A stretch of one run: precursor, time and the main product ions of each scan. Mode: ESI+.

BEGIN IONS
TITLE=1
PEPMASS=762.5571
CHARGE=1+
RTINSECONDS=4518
100.1123 100
184.0733 95
495.2661 12
551.3281 17
607.3911 8
END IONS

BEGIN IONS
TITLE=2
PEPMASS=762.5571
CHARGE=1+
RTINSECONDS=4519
183.9756 20
607.5040 9
663.4631 100
744.7523 12
745.7847 7
END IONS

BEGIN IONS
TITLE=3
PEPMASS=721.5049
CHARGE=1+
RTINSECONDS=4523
100.1119 16
184.0732 100
185.0768 16
223.2132 5
239.1718 6
409.4203 5
433.7567 5
524.0326 5
549.3101 6
608.7334 6
END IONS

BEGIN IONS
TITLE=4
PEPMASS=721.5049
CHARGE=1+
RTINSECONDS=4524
184.1489 22
391.3687 12
539.3981 11
647.5322 12
661.5822 85
662.7012 11
676.8798 11
702.9465 26
703.7050 100
704.7505 28
END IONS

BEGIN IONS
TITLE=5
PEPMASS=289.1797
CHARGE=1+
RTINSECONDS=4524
106.0862 82
107.0894 24
116.9089 22
144.9403 17
172.9713 100
174.9142 67
227.1994 10
228.2038 27
229.0340 19
271.1683 12
END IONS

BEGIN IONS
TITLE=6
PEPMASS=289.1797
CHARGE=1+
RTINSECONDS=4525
88.1229 9
106.0458 57
177.1561 9
227.2521 8
228.8795 61
229.9363 12
243.2808 19
247.2184 20
271.1661 100
272.1387 27
END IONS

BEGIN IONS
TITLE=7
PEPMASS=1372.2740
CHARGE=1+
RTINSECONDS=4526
735.8876 17
894.0275 12
1149.9558 19
1254.4937 12
1313.9447 16
1314.7114 19
1330.9562 21
1353.4091 17
1354.4155 100
1355.4359 32
END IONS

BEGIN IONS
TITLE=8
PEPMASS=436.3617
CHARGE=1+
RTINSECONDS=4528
100.0712 77
324.1016 5
324.9965 4
391.2626 100
417.3901 5
418.3587 26
419.2703 8
END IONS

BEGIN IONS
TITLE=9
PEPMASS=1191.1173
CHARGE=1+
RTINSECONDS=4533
889.9299 100
917.9293 35
1173.2812 4
END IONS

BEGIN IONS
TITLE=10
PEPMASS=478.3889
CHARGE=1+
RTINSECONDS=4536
433.3345 100
460.3119 25
461.2356 15
END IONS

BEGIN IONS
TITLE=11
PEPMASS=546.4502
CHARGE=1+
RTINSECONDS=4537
447.2947 100
528.4178 10
529.3851 17
END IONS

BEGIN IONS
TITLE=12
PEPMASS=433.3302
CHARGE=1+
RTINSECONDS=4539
85.0893 32
127.0511 54
141.0550 70
275.0750 100
289.0934 99
293.1667 34
307.1499 25
320.8938 30
322.9089 25
415.4348 18
END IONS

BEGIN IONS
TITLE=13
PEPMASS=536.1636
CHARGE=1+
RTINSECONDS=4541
100.1122 17
149.0448 57
167.0553 12
221.0841 12
281.0512 83
299.0618 100
341.0179 10
344.9762 22
359.0283 16
415.0366 46
END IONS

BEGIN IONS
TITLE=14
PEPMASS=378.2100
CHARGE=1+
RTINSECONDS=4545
99.1064 16
100.1079 28
115.1274 11
123.1240 12
248.1600 12
315.3015 10
318.2212 17
343.2525 11
360.2780 100
361.1984 56
END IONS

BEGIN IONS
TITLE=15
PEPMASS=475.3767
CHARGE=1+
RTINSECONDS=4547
141.1474 16
155.1488 14
289.1401 26
303.2288 31
307.1921 22
317.2270 22
321.2314 13
363.2099 16
419.1533 100
457.4557 56
END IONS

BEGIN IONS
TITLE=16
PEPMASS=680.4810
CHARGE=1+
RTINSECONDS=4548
563.4946 5
568.3937 5
608.4204 5
617.5653 8
620.4093 7
624.4756 31
645.5768 9
661.9133 7
662.5214 100
663.4909 34
END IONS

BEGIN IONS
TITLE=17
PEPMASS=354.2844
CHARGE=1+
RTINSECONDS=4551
103.0492 100
175.0460 72
336.3896 8
337.1907 33
END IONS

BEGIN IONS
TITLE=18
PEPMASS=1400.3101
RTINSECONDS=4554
365.4077 10
639.8420 10
762.8103 19
967.0724 10
1076.0115 10
1147.9113 20
1164.8673 13
1370.1743 17
1382.0071 10
1383.4412 100
END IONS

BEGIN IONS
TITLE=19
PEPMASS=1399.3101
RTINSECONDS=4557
653.4505 21
798.5382 27
803.9752 25
817.8867 39
953.9667 23
1094.1705 24
1147.2922 38
1272.2841 22
1349.1349 28
1382.4524 100
END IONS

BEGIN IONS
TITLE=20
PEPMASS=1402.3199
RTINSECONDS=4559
931.1771 26
968.1327 30
1169.8873 33
1342.3413 42
1358.4895 28
1359.4285 32
1360.4739 37
1374.7538 38
1384.5054 100
1385.5670 65
END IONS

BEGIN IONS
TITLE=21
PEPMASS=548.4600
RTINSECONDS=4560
100.1121 100
101.1154 11
END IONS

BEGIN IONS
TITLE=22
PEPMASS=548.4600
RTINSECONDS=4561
418.1843 15
448.4279 19
449.3982 55
475.4515 13
488.3666 14
490.4706 16
503.4826 14
513.3267 13
530.4897 100
531.4290 49
END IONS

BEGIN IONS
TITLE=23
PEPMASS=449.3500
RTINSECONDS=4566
99.0739 18
141.0650 68
142.0706 57
143.0645 15
289.1292 39
290.1727 100
291.1101 83
308.1519 26
309.1411 37
431.3536 69
END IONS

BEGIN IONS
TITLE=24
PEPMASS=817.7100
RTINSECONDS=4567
183.9233 100
184.9514 17
186.0228 7
757.8740 4
799.0737 10
799.7806 39
800.6895 11
END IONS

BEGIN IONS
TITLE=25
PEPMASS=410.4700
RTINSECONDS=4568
217.0022 14
311.2767 13
350.3169 20
351.3010 7
365.2851 12
369.0517 13
374.3615 17
375.3032 12
392.3210 100
393.3095 57
END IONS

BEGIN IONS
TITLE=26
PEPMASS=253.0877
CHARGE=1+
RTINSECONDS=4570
169.0123 8
193.0381 19
195.0549 17
197.0659 4
207.2501 7
211.0101 100
217.1715 10
235.1700 59
END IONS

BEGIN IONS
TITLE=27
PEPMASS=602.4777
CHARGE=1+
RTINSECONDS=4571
155.9989 33
485.3986 13
539.4135 12
542.3740 17
544.4694 15
567.4518 24
583.7398 18
584.4894 100
585.3761 56
593.6846 21
END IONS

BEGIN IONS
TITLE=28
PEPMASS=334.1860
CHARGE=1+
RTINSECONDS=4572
97.0271 33
101.0144 52
109.0928 27
113.0037 21
115.0317 26
149.0690 23
167.1729 19
171.0595 22
316.1486 80
317.1739 100
END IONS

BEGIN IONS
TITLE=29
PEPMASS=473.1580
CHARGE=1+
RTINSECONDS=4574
103.0754 6
116.9679 16
195.0358 100
237.0827 45
417.2191 7
END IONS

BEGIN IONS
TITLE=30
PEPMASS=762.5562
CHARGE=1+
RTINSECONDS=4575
100.1122 100
184.0732 76
495.2660 7
551.3275 16
607.3905 11
END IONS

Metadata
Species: Mus musculus
Mass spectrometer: LTQ Orbitrap Velos
Study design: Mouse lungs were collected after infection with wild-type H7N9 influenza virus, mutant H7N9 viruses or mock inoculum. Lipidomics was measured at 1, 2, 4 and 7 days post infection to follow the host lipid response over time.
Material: lung
Time: 1 days
Method: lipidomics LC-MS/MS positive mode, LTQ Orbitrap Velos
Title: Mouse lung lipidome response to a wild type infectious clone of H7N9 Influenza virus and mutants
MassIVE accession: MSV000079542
